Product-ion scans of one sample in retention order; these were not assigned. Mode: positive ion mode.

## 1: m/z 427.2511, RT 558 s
TOP (>60%): 427.248
LOW (<5%): 315.118 425.377 348.250 283.232 344.198 343.193 424.263 201.166 425.224 189.017 199.037 150.026 167.111 147.119 343.154 171.002 109.099

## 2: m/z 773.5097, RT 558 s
TOP (>60%): 398.246
MID (5-25%): 399.248 773.501 416.254 400.250
LOW (<5%): 396.231 395.256

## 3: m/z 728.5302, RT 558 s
TOP (>60%): 398.245 353.267
HIGH (25-60%): 399.249 354.268
MID (5-25%): 351.232 416.254 349.216 400.253 355.271 352.242 349.267 249.146 350.221 728.523 417.262 250.154 355.225
LOW (<5%): 350.273

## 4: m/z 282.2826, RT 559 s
TOP (>60%): 282.279
MID (5-25%): 265.256 170.153 248.248 125.133 243.226 112.088 163.146 97.115 169.147 111.114 156.140 261.236 212.198 177.168 280.120 123.113 226.210

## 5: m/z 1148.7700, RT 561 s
TOP (>60%): 398.246 773.501
HIGH (25-60%): 399.250 774.505
MID (5-25%): 416.255 775.513 400.252 776.506
LOW (<5%): 398.163 417.257 209.136 395.257

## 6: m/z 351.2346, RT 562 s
TOP (>60%): 351.230
MID (5-25%): 349.262 329.201 187.152 291.203 309.144 313.290 195.100 339.679 349.193 143.001 170.995 251.131 311.188 167.040 157.016

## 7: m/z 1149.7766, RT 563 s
TOP (>60%): 398.246 773.503 774.505
HIGH (25-60%): 399.251
MID (5-25%): 775.508 416.255 417.258 400.259
LOW (<5%): 774.246 395.006 775.349

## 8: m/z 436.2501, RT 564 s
TOP (>60%): 398.247
MID (5-25%): 416.256 399.254 436.248
LOW (<5%): 293.734 417.256 159.115 413.259 433.326

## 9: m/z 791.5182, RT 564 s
TOP (>60%): 416.256
HIGH (25-60%): 413.264 417.254
MID (5-25%): 398.247 415.283 417.340 414.279 343.197 418.273 311.178 367.194 420.352 353.182 411.284 420.311 414.220 405.267 365.150

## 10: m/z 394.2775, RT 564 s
TOP (>60%): 367.279 366.280
HIGH (25-60%): 123.114 394.276 149.032 245.225 107.084 380.741 181.062 224.139 366.976 255.223 355.230
MID (5-25%): 391.280 213.164 273.223

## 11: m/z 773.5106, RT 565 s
TOP (>60%): 398.246
HIGH (25-60%): 399.249
MID (5-25%): 416.255 773.502
LOW (<5%): 417.259 400.254

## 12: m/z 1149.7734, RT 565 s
TOP (>60%): 398.246
HIGH (25-60%): 773.501 774.507 399.249
MID (5-25%): 416.256 775.508 417.259
LOW (<5%): 400.253 776.507

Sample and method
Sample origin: Cyanobacteria
MS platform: maXis
Preparation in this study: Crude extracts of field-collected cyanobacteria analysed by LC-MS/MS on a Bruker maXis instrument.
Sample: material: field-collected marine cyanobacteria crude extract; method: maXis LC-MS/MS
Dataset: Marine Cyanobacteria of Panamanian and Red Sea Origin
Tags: cyanobacteria
